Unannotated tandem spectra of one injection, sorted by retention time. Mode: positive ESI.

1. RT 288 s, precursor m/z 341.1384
227.0699 | 7; 255.0649 | 100; 256.0704 | 14; 279.1375 | 5; 281.1171 | 2; 297.1487 | 5; 341.1382 | 41

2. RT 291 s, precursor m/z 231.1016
129.0702 | 2; 142.0777 | 3; 143.0856 | 3; 145.0646 | 3; 157.1011 | 7; 159.0806 | 3; 167.0855 | 4; 170.0726 | 17; 171.0804 | 100; 172.0842 | 9; 185.0961 | 79; 186.0997 | 8; 189.0910 | 27; 190.0941 | 3; 213.0909 | 6; 231.1015 | 12

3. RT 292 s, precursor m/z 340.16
62.0632 | 3; 83.0413 | 2; 101.9880 | 3; 117.1583 | 3; 204.9953 | 3; 255.0649 | 15; 318.0513 | 3; 340.1595 | 100

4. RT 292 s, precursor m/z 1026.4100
622.1959 | 3; 623.2004 | 3; 709.2429 | 44; 710.2458 | 100; 711.2484 | 39; 712.2496 | 4

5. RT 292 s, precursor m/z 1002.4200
539.1896 | 6; 544.1536 | 6; 545.1605 | 3; 556.1547 | 2; 557.1621 | 4; 558.1686 | 3; 567.1825 | 10; 571.1833 | 3; 581.1989 | 2; 584.1837 | 3; 585.1534 | 3; 599.2086 | 23; 600.2131 | 5; 617.1830 | 7; 618.1899 | 11; 626.2324 | 8; 636.2012 | 4; 686.2523 | 80; 687.2559 | 20; 704.2637 | 100; 705.2663 | 24; 706.2654 | 3

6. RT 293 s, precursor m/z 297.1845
69.0704 | 36; 95.0858 | 27; 111.0806 | 25; 147.0803 | 94; 149.0961 | 23; 161.0956 | 26; 163.1115 | 23; 173.0959 | 63; 185.0961 | 35; 187.1119 | 24; 189.0905 | 20; 197.0957 | 21; 199.1112 | 59; 211.1115 | 57; 213.1271 | 100; 225.1272 | 40; 237.1267 | 22; 239.1424 | 23; 250.1347 | 20; 253.1581 | 24; 279.1741 | 61; 297.1843 | 58

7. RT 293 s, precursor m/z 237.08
148.0517 | 9; 161.0230 | 4; 163.0385 | 7; 166.0621 | 7; 175.0383 | 4; 176.0466 | 62; 177.0513 | 4; 178.0623 | 25; 179.0675 | 4; 181.0857 | 10; 191.0334 | 27; 193.0492 | 42; 194.0546 | 6; 203.0336 | 3; 204.0415 | 42; 205.0460 | 4; 207.0286 | 41; 209.0799 | 6; 221.0440 | 12; 222.0519 | 100; 223.0556 | 7

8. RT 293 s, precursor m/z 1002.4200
539.1884 | 8; 540.1895 | 4; 544.1546 | 8; 545.1580 | 5; 557.1613 | 5; 558.1675 | 5; 567.1826 | 12; 568.1862 | 7; 599.2085 | 27; 600.2119 | 15; 617.1819 | 8; 618.1901 | 16; 619.1926 | 7; 626.2320 | 9; 627.2353 | 6; 636.1998 | 4; 686.2522 | 79; 687.2557 | 51; 688.2588 | 9; 704.2637 | 100; 705.2667 | 68; 706.2692 | 10

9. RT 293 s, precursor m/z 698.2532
369.0780 | 4; 420.1236 | 4; 435.1107 | 4; 504.1235 | 2; 505.1322 | 4; 556.1548 | 25; 557.1531 | 4; 565.1969 | 2; 568.1527 | 9; 569.1564 | 3; 570.1700 | 13; 578.1744 | 7; 596.1854 | 43; 597.1885 | 8; 611.2104 | 17; 612.2078 | 5; 630.1893 | 19; 631.1973 | 4; 640.2527 | 3; 668.2396 | 4; 686.2529 | 5; 698.2532 | 100

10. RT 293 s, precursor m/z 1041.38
725.2168 | 100; 726.2200 | 66; 727.2197 | 12

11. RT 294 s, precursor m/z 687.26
63.9676 | 52; 211.1121 | 22; 231.0106 | 17; 511.1562 | 17; 531.1475 | 18; 539.1926 | 52; 540.1901 | 25; 544.1552 | 45; 545.1600 | 32; 557.1627 | 25; 558.1706 | 27; 559.1744 | 21; 567.1822 | 50; 568.1926 | 32; 584.1824 | 21; 599.2112 | 70; 600.2154 | 52; 618.1899 | 57; 619.1934 | 22; 626.2361 | 31; 627.2356 | 21; 687.2576 | 100

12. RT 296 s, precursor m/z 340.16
78.0390 | 4; 241.0863 | 8; 253.1227 | 5; 255.0655 | 8; 257.0809 | 8; 285.0748 | 30; 313.1442 | 7; 318.0555 | 7; 340.1602 | 100

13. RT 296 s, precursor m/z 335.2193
81.0703 | 6; 119.0860 | 3; 147.0807 | 5; 249.0899 | 6; 294.2430 | 6; 335.2191 | 100

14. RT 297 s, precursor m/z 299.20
81.0703 | 37; 95.0858 | 16; 109.1014 | 11; 121.0650 | 17; 123.0805 | 45; 147.0803 | 100; 159.0805 | 31; 161.0960 | 17; 163.0753 | 31; 173.0959 | 33; 187.1116 | 26; 197.0961 | 30; 199.1113 | 19; 201.1271 | 16; 211.1115 | 59; 213.1273 | 35; 225.1271 | 17; 239.1428 | 57; 243.1740 | 15; 257.1533 | 30; 281.1898 | 24; 299.2001 | 50

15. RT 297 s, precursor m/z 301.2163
95.0860 | 23; 107.0860 | 17; 109.1014 | 37; 119.0856 | 22; 121.1012 | 18; 133.1014 | 15; 145.1012 | 23; 147.0804 | 32; 149.0961 | 23; 161.0957 | 15; 171.1165 | 13; 173.0960 | 22; 181.0494 | 16; 185.0964 | 15; 185.1323 | 24; 199.1117 | 28; 199.1483 | 17; 213.1284 | 16; 241.1594 | 15; 255.2105 | 36; 283.2056 | 19; 301.2157 | 100

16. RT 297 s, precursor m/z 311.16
98.0965 | 5; 197.0953 | 4; 209.0962 | 5; 211.1117 | 22; 223.1121 | 6; 235.1113 | 9; 236.0831 | 6; 239.1059 | 4; 247.1488 | 3; 249.1270 | 6; 250.1346 | 12; 251.1065 | 28; 252.1103 | 3; 260.1194 | 7; 263.1070 | 17; 264.1134 | 4; 265.1586 | 16; 275.1427 | 10; 278.1300 | 100; 279.1336 | 10; 293.1533 | 33; 294.1567 | 4

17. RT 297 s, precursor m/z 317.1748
55.0549 | 16; 81.0704 | 11; 83.0859 | 10; 97.1017 | 15; 147.0805 | 100; 159.0804 | 18; 161.0598 | 32; 173.0598 | 84; 173.0959 | 14; 175.0754 | 98; 187.0755 | 51; 189.0910 | 20; 201.0912 | 20; 215.1066 | 18; 230.1299 | 18; 243.1017 | 17; 243.1377 | 13; 247.0967 | 10; 257.1524 | 10; 275.1277 | 12; 285.1481 | 14; 317.1749 | 78

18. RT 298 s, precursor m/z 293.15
71.0862 | 3; 135.0808 | 3; 209.0965 | 3; 220.0882 | 5; 223.1119 | 4; 235.1117 | 12; 236.0838 | 3; 236.1179 | 3; 237.1269 | 3; 249.1276 | 5; 250.0990 | 3; 250.1349 | 10; 251.1068 | 12; 251.1422 | 3; 260.1195 | 5; 263.1066 | 15; 264.1113 | 3; 265.1587 | 11; 275.1431 | 7; 278.1302 | 100; 279.1334 | 11; 293.1536 | 36

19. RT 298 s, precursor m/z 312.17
197.0961 | 7; 211.1119 | 33; 212.1151 | 10; 223.1115 | 9; 225.0909 | 7; 235.1118 | 10; 236.0835 | 8; 236.1173 | 6; 250.1348 | 14; 251.1066 | 34; 251.1395 | 6; 252.1103 | 14; 260.1195 | 7; 263.1068 | 19; 264.1106 | 8; 265.1588 | 15; 275.1432 | 12; 276.1466 | 6; 278.1303 | 100; 279.1336 | 41; 293.1537 | 34; 294.1569 | 17

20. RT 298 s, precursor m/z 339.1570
51.2709 | 3; 64.5707 | 30; 68.1116 | 3; 95.0860 | 4; 101.7450 | 3; 114.8321 | 3; 115.4581 | 3; 135.7952 | 3; 164.5401 | 4; 231.3395 | 3; 321.5106 | 3; 339.1568 | 100

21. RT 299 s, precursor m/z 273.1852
55.0550 | 13; 83.0861 | 20; 85.0653 | 8; 99.0809 | 7; 121.0651 | 14; 147.0805 | 32; 159.0806 | 9; 161.0962 | 41; 171.0806 | 12; 173.0962 | 20; 175.1119 | 14; 185.0962 | 50; 187.1119 | 100; 188.1154 | 8; 189.0912 | 7; 189.1275 | 14; 199.1118 | 24; 201.1274 | 13; 213.1277 | 11; 215.1430 | 13; 255.1744 | 25; 273.1855 | 10

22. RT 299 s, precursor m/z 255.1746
55.0550 | 8; 69.0705 | 8; 81.0704 | 7; 83.0861 | 8; 95.0860 | 29; 109.1015 | 21; 121.0651 | 14; 135.0805 | 8; 147.0805 | 46; 159.0806 | 16; 161.0961 | 36; 171.0805 | 30; 173.0962 | 24; 185.0962 | 100; 186.0996 | 8; 187.1117 | 10; 199.1118 | 78; 200.1157 | 8; 213.1274 | 40; 226.1353 | 19; 227.1428 | 13; 255.1744 | 71

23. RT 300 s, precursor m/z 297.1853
69.0705 | 31; 111.0808 | 40; 147.0805 | 100; 149.0961 | 21; 161.0961 | 25; 163.1119 | 22; 173.0962 | 58; 185.0961 | 41; 187.1116 | 21; 189.0911 | 26; 197.0964 | 22; 199.1117 | 54; 211.1120 | 63; 213.1275 | 84; 223.1120 | 19; 225.1274 | 38; 237.1276 | 30; 250.1355 | 26; 253.1588 | 32; 264.1512 | 24; 279.1744 | 56; 297.1849 | 52

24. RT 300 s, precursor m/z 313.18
69.0706 | 8; 83.0498 | 8; 97.0653 | 13; 177.0914 | 6; 183.0808 | 14; 185.0965 | 17; 189.0911 | 13; 197.0965 | 19; 198.1041 | 27; 199.1120 | 60; 201.0914 | 11; 203.1069 | 7; 211.1122 | 11; 212.1190 | 8; 213.1277 | 37; 214.1353 | 19; 215.1070 | 13; 227.1075 | 11; 227.1431 | 6; 239.1436 | 7; 241.1591 | 100; 313.1800 | 24

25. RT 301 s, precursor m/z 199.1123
63.8830 | 3; 63.8869 | 2; 143.0859 | 11; 155.0859 | 7; 156.0938 | 20; 157.0651 | 2; 157.1017 | 5; 158.0730 | 3; 165.0703 | 2; 166.0779 | 5; 169.0651 | 3; 171.0809 | 6; 171.1172 | 24; 172.1203 | 2; 181.1017 | 13; 183.0798 | 3; 184.0887 | 79; 185.0922 | 5; 199.1122 | 100

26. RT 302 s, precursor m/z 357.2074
185.0969 | 8; 199.1124 | 42; 209.0967 | 7; 211.1128 | 6; 213.1283 | 13; 223.1126 | 13; 224.1201 | 23; 225.1266 | 9; 227.1073 | 14; 239.1078 | 21; 240.1148 | 22; 241.1230 | 66; 241.1594 | 18; 265.1595 | 100; 266.1636 | 13; 269.1544 | 25; 275.1436 | 16; 283.1703 | 38; 293.1544 | 85; 294.1583 | 8; 311.1656 | 24; 357.2076 | 10

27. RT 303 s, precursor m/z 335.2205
53.4332 | 4; 63.8269 | 100; 68.9455 | 5; 80.4468 | 5; 147.0808 | 6; 335.2197 | 95

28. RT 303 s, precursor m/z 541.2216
229.0476 | 100; 230.0511 | 6; 245.0477 | 3; 335.1626 | 21; 481.3511 | 71; 482.3533 | 7; 541.2248 | 12

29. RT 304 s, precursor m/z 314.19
147.0806 | 9; 159.0805 | 15; 171.0805 | 13; 173.0967 | 6; 185.0962 | 24; 187.0757 | 13; 199.0756 | 7; 199.1119 | 72; 200.1163 | 6; 211.1113 | 8; 213.0917 | 15; 213.1271 | 22; 214.1351 | 20; 223.1125 | 6; 227.1069 | 8; 227.1424 | 11; 228.1144 | 6; 241.1230 | 10; 241.1588 | 100; 242.1635 | 10; 273.1137 | 7; 314.1873 | 7

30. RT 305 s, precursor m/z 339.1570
63.8943 | 14; 63.8983 | 38; 97.9143 | 2; 278.2680 | 3; 339.1566 | 100

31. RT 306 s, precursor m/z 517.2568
69.0709 | 2; 72.0109 | 2; 79.0539 | 1; 93.0576 | 1; 202.0599 | 12; 203.0679 | 42; 257.1890 | 2; 279.8131 | 1; 330.9648 | 2; 337.1775 | 42; 338.1808 | 3; 401.1902 | 1; 517.2562 | 100

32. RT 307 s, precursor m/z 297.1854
69.0706 | 38; 95.0858 | 19; 109.1015 | 21; 111.0808 | 28; 147.0805 | 100; 149.0962 | 27; 161.0962 | 28; 173.0963 | 59; 185.0959 | 37; 187.1115 | 23; 197.0960 | 23; 199.1118 | 66; 211.1119 | 69; 213.1273 | 83; 223.1117 | 21; 225.1276 | 34; 227.1061 | 20; 237.1272 | 26; 239.1436 | 20; 264.1507 | 20; 279.1748 | 56; 297.1847 | 65

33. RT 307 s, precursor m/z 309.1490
69.0342 | 17; 197.0963 | 7; 209.0965 | 7; 211.1119 | 8; 223.1119 | 8; 224.1188 | 6; 234.1033 | 8; 239.1428 | 17; 248.1196 | 20; 249.1272 | 25; 251.1066 | 54; 252.1141 | 26; 263.1430 | 27; 265.1227 | 7; 266.1301 | 99; 267.1375 | 100; 268.1419 | 8; 276.1148 | 6; 281.1535 | 13; 291.1379 | 8; 294.1253 | 14; 309.1480 | 9

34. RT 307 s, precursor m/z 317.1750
55.0549 | 19; 81.0704 | 10; 83.0860 | 14; 97.1016 | 21; 147.0804 | 100; 159.0802 | 18; 161.0597 | 35; 173.0597 | 82; 173.0958 | 14; 175.0753 | 89; 187.0753 | 57; 189.0910 | 18; 197.0963 | 12; 201.0911 | 22; 215.1071 | 19; 230.1303 | 22; 243.1019 | 16; 243.1386 | 13; 257.1532 | 10; 275.1272 | 13; 285.1473 | 12; 317.1748 | 78

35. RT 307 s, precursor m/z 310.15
69.0341 | 21; 197.0961 | 6; 211.1116 | 9; 223.1117 | 7; 224.1180 | 7; 234.1033 | 9; 239.1428 | 15; 248.1196 | 20; 249.1263 | 24; 250.1306 | 8; 251.1066 | 50; 252.1122 | 32; 253.1183 | 8; 263.1430 | 20; 264.1462 | 7; 265.1225 | 7; 266.1299 | 82; 267.1365 | 100; 268.1410 | 33; 281.1534 | 10; 291.1381 | 6; 294.1250 | 12

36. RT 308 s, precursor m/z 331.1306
147.0803 | 2; 175.0754 | 2; 203.0702 | 2; 301.0836 | 37; 302.0868 | 12; 313.1198 | 3; 316.1072 | 100; 317.1104 | 44; 318.1127 | 3; 331.1304 | 33

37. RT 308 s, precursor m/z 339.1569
81.0855 | 4; 95.0860 | 4; 104.1164 | 3; 127.0641 | 4; 147.1549 | 4; 199.1121 | 4; 248.7664 | 4; 257.8514 | 4; 283.1369 | 3; 339.1568 | 100

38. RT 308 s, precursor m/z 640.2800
169.0492 | 4; 183.0650 | 3; 193.0495 | 2; 301.0833 | 3; 313.1203 | 3; 316.1069 | 48; 317.1103 | 15; 331.1303 | 100; 332.1337 | 34; 502.1236 | 2

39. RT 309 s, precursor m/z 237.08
64.9555 | 5; 148.0516 | 7; 163.0388 | 7; 166.0621 | 6; 176.0466 | 51; 178.0624 | 25; 179.1428 | 11; 181.0854 | 9; 183.9121 | 5; 191.0336 | 38; 193.0494 | 38; 194.0558 | 8; 195.0835 | 7; 204.0416 | 44; 207.0286 | 39; 209.0799 | 7; 209.0966 | 6; 213.9225 | 7; 221.0442 | 8; 222.0519 | 100; 222.1035 | 5; 223.0553 | 7

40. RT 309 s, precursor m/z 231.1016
129.0699 | 3; 142.0776 | 3; 143.0858 | 4; 145.0647 | 3; 147.0802 | 2; 157.1010 | 9; 159.0803 | 3; 161.0959 | 2; 167.0855 | 5; 170.0724 | 18; 171.0802 | 100; 172.0843 | 9; 185.0959 | 82; 186.0995 | 9; 189.0908 | 26; 190.0945 | 2; 213.0909 | 6; 231.1010 | 11

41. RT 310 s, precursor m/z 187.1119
55.9351 | 1; 79.0547 | 4; 88.0221 | 2; 117.0702 | 2; 121.0649 | 3; 131.0856 | 13; 141.0699 | 4; 144.0570 | 2; 144.0934 | 2; 145.0649 | 7; 145.1018 | 2; 146.0725 | 3; 154.0779 | 2; 158.0727 | 24; 159.0805 | 46; 159.1167 | 16; 160.0837 | 3; 169.1012 | 7; 171.0791 | 1; 172.0883 | 32; 173.0916 | 2; 187.1118 | 100

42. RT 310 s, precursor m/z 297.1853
145.0652 | 6; 147.0805 | 13; 159.0806 | 7; 173.0959 | 6; 185.0960 | 9; 197.0967 | 6; 199.1120 | 12; 209.0965 | 8; 209.1324 | 6; 211.1117 | 15; 213.1277 | 13; 223.1120 | 11; 225.1274 | 8; 227.1067 | 8; 236.1198 | 11; 237.1273 | 25; 238.1336 | 7; 251.1432 | 40; 255.1741 | 9; 269.1897 | 7; 279.1744 | 14; 297.1849 | 100

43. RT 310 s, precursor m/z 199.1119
74.0970 | 1; 121.0651 | 1; 128.0618 | 1; 129.0701 | 2; 143.0856 | 6; 145.0648 | 1; 155.0856 | 2; 156.0935 | 6; 157.0649 | 1; 157.1015 | 2; 158.0728 | 7; 159.0813 | 1; 165.0705 | 1; 166.0778 | 2; 169.0648 | 4; 171.0805 | 12; 171.1167 | 6; 181.1013 | 3; 183.0805 | 3; 184.0884 | 38; 185.0921 | 3; 199.1119 | 100

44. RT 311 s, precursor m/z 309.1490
69.0341 | 17; 197.0965 | 6; 209.0962 | 7; 211.1117 | 10; 223.1120 | 7; 225.1271 | 5; 234.1042 | 8; 235.1492 | 5; 239.1433 | 12; 248.1196 | 23; 249.1272 | 23; 251.1068 | 49; 252.1141 | 22; 263.1426 | 22; 265.1222 | 5; 266.1301 | 100; 267.1377 | 95; 268.1419 | 7; 281.1533 | 10; 291.1386 | 11; 294.1255 | 11; 309.1490 | 11

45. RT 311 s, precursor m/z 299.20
111.0809 | 23; 131.0493 | 28; 147.0805 | 19; 159.0806 | 23; 160.0883 | 16; 163.0755 | 12; 173.0963 | 39; 185.0962 | 20; 187.1117 | 30; 188.1196 | 22; 197.0962 | 74; 199.1118 | 20; 201.1276 | 18; 211.1118 | 45; 213.1275 | 100; 214.1336 | 19; 225.1275 | 26; 239.1431 | 17; 267.1744 | 84; 281.1905 | 16; 285.1849 | 12; 299.2005 | 81

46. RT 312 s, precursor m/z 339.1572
57.0706 | 3; 69.0706 | 6; 70.9629 | 4; 95.0856 | 4; 102.8945 | 4; 109.1016 | 3; 124.9970 | 3; 198.9471 | 3; 240.0040 | 4; 295.1680 | 5; 339.1565 | 100

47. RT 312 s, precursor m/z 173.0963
89.9402 | 1; 91.0545 | 1; 105.0700 | 3; 115.0541 | 1; 117.0699 | 4; 129.0704 | 2; 130.0779 | 2; 131.0855 | 4; 131.9300 | 2; 143.0854 | 2; 145.0648 | 12; 145.1011 | 27; 146.1047 | 1; 148.9776 | 1; 149.9401 | 2; 153.0699 | 1; 155.0854 | 15; 157.0646 | 2; 158.0725 | 40; 159.0761 | 2; 171.0808 | 1; 173.0960 | 100

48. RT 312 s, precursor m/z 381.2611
55.0185 | 2; 57.0702 | 1; 60.9965 | 1; 61.0347 | 1; 67.0550 | 2; 74.0969 | 2; 81.0705 | 2; 83.0858 | 2; 95.0860 | 2; 109.8854 | 1; 121.1012 | 2; 153.0552 | 2; 155.0699 | 3; 223.1302 | 2; 259.8309 | 2; 381.2612 | 100

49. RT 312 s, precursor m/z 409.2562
67.0548 | 2; 81.0704 | 4; 93.0701 | 3; 93.8665 | 2; 95.0854 | 3; 107.0858 | 3; 109.1015 | 3; 121.1009 | 3; 123.1167 | 2; 147.0803 | 3; 157.1003 | 2; 159.1168 | 2; 201.1624 | 2; 278.7062 | 2; 281.0233 | 2; 310.3505 | 2; 353.2166 | 3; 409.2560 | 100

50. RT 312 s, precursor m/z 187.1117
79.0547 | 4; 105.0700 | 2; 121.0649 | 3; 131.0855 | 15; 132.0887 | 3; 141.0697 | 5; 144.0569 | 3; 144.0936 | 3; 145.0647 | 9; 145.1013 | 3; 146.0725 | 4; 147.0807 | 2; 154.0778 | 3; 158.0725 | 26; 159.0804 | 49; 159.1166 | 16; 160.0836 | 13; 160.1199 | 4; 169.1009 | 7; 172.0881 | 37; 173.0915 | 9; 187.1116 | 100

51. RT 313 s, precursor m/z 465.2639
109.1016 | 24; 119.0859 | 20; 131.0492 | 23; 135.0805 | 43; 137.0598 | 90; 145.0648 | 22; 147.0804 | 100; 149.0960 | 34; 150.0679 | 20; 161.0962 | 21; 165.0907 | 22; 171.1172 | 24; 173.0958 | 21; 177.0547 | 54; 177.0905 | 24; 187.1120 | 21; 199.1115 | 31; 201.1275 | 19; 213.1266 | 23; 279.1382 | 23; 297.1848 | 20; 315.1963 | 38

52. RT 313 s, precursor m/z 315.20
147.0803 | 12; 159.0805 | 27; 171.0802 | 16; 187.0755 | 19; 199.0755 | 14; 201.0907 | 9; 211.1120 | 9; 213.0910 | 35; 223.1117 | 10; 227.1064 | 8; 228.1142 | 11; 231.1015 | 100; 232.1056 | 9; 237.1278 | 8; 241.1221 | 18; 255.1379 | 42; 257.1170 | 13; 269.1531 | 9; 273.1122 | 15; 283.1326 | 9; 297.1494 | 11; 315.1956 | 9

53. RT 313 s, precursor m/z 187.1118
55.9351 | 3; 79.0547 | 3; 88.0219 | 3; 105.9350 | 2; 117.0698 | 2; 128.9507 | 2; 131.0854 | 13; 141.0700 | 5; 144.0932 | 3; 145.0648 | 8; 145.1011 | 5; 146.0727 | 3; 154.0775 | 3; 158.0725 | 26; 159.0804 | 45; 159.1167 | 14; 160.0832 | 3; 163.9401 | 2; 169.1011 | 6; 172.0881 | 30; 173.0918 | 2; 187.1117 | 100

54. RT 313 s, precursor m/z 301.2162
95.0859 | 17; 111.0807 | 22; 119.0855 | 16; 147.0804 | 100; 149.0960 | 19; 159.0803 | 16; 161.0961 | 21; 173.0961 | 56; 175.1119 | 15; 185.0961 | 23; 187.1117 | 38; 188.1189 | 22; 189.1273 | 19; 197.0961 | 65; 199.1117 | 45; 201.1273 | 23; 213.1274 | 36; 214.1338 | 26; 215.1424 | 20; 267.1741 | 77; 268.1779 | 31; 301.2148 | 41

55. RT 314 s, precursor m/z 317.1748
55.0549 | 17; 81.0703 | 12; 83.0860 | 13; 97.1014 | 18; 147.0803 | 100; 159.0804 | 14; 161.0595 | 30; 173.0595 | 82; 173.0958 | 11; 175.0752 | 91; 187.0750 | 58; 189.0906 | 22; 197.0956 | 12; 201.0907 | 24; 215.1064 | 20; 230.1301 | 20; 239.1433 | 11; 243.1011 | 20; 243.1376 | 13; 257.1531 | 12; 285.1479 | 19; 317.1746 | 81

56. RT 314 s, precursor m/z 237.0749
55.9347 | 1; 148.0513 | 3; 163.0383 | 2; 166.0619 | 2; 175.0379 | 2; 176.0462 | 15; 177.0513 | 2; 178.0618 | 7; 181.0851 | 2; 191.0332 | 10; 193.0490 | 11; 194.0550 | 2; 204.0410 | 12; 207.0280 | 12; 208.0320 | 1; 209.0800 | 3; 213.9220 | 2; 221.0435 | 2; 222.0513 | 29; 222.1004 | 2; 223.0555 | 2; 237.0747 | 100

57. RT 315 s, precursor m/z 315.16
147.0799 | 22; 159.0800 | 19; 171.0797 | 11; 187.0747 | 15; 199.0751 | 9; 199.1110 | 7; 201.0911 | 8; 211.1109 | 7; 213.0903 | 26; 213.1250 | 7; 223.1108 | 8; 228.1132 | 8; 231.1008 | 100; 237.1266 | 8; 241.1216 | 15; 255.1370 | 38; 257.1162 | 14; 269.1523 | 6; 273.1110 | 13; 283.1307 | 9; 297.1475 | 12; 315.1576 | 11

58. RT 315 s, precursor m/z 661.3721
69.0702 | 8; 147.0798 | 100; 161.0956 | 6; 171.0795 | 5; 173.0953 | 8; 185.0956 | 11; 187.1110 | 8; 197.1316 | 7; 199.1111 | 30; 201.1266 | 6; 211.1109 | 14; 213.1268 | 10; 223.1472 | 5; 231.1006 | 27; 239.1425 | 5; 241.1215 | 10; 241.1578 | 22; 259.1685 | 8; 279.1734 | 10; 283.1683 | 29; 297.1839 | 12; 329.1738 | 12

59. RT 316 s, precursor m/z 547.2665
53.8940 | 2; 83.9053 | 3; 94.9457 | 2; 95.0860 | 3; 147.0799 | 4; 177.0547 | 5; 218.0545 | 24; 233.0780 | 100; 234.0820 | 4; 337.1770 | 87; 338.1780 | 6; 397.1454 | 3; 485.3615 | 4; 547.2639 | 61

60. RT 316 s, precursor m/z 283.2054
55.0548 | 8; 57.0704 | 4; 69.0704 | 16; 83.0859 | 9; 97.1013 | 6; 109.1012 | 4; 123.1166 | 8; 135.1164 | 4; 147.0801 | 13; 161.0957 | 18; 171.0799 | 5; 173.0957 | 17; 175.1114 | 13; 185.0958 | 20; 187.1115 | 25; 199.1114 | 60; 201.1268 | 21; 213.1270 | 36; 215.1438 | 5; 227.1426 | 19; 241.1585 | 11; 283.2049 | 100

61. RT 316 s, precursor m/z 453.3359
81.0702 | 51; 83.0495 | 66; 95.0856 | 100; 107.0856 | 74; 109.1012 | 54; 119.0854 | 59; 121.1010 | 55; 133.1009 | 48; 135.1166 | 43; 145.1009 | 43; 147.1165 | 49; 149.1322 | 38; 159.1169 | 48; 161.1321 | 64; 173.1321 | 44; 175.1477 | 40; 187.1475 | 37; 189.1632 | 62; 191.1792 | 31; 201.1632 | 65; 203.1788 | 34; 215.1787 | 35

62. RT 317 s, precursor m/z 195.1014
79.0546 | 4; 95.0495 | 2; 103.0544 | 5; 105.0699 | 7; 107.0492 | 100; 107.0856 | 2; 108.0525 | 4; 115.0542 | 4; 117.0698 | 3; 135.0435 | 2; 135.0802 | 37; 145.0758 | 3; 154.0622 | 10; 163.0750 | 45; 164.0784 | 3; 167.0699 | 44; 168.0731 | 2; 180.0778 | 11; 195.1011 | 30

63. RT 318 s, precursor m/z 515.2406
107.0864 | 1; 147.0809 | 1; 202.0600 | 3; 203.0678 | 52; 204.0713 | 4; 211.9839 | 1; 335.1613 | 35; 336.1652 | 2; 365.1724 | 20; 366.1746 | 2; 463.2238 | 1; 485.1942 | 5; 499.7994 | 1; 500.2163 | 4; 515.2405 | 100

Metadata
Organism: Euphorbiaceae
Mass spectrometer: Q-Exactive Plus
Preparation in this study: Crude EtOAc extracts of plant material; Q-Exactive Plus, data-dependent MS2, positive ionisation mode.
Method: Q-Exactive Plus, ddMS2, positive mode
Extract: ethyl acetate
Material: plant crude extract
Setting: New Caledonia
Project: New Caledonian Euphorbiaceae part1
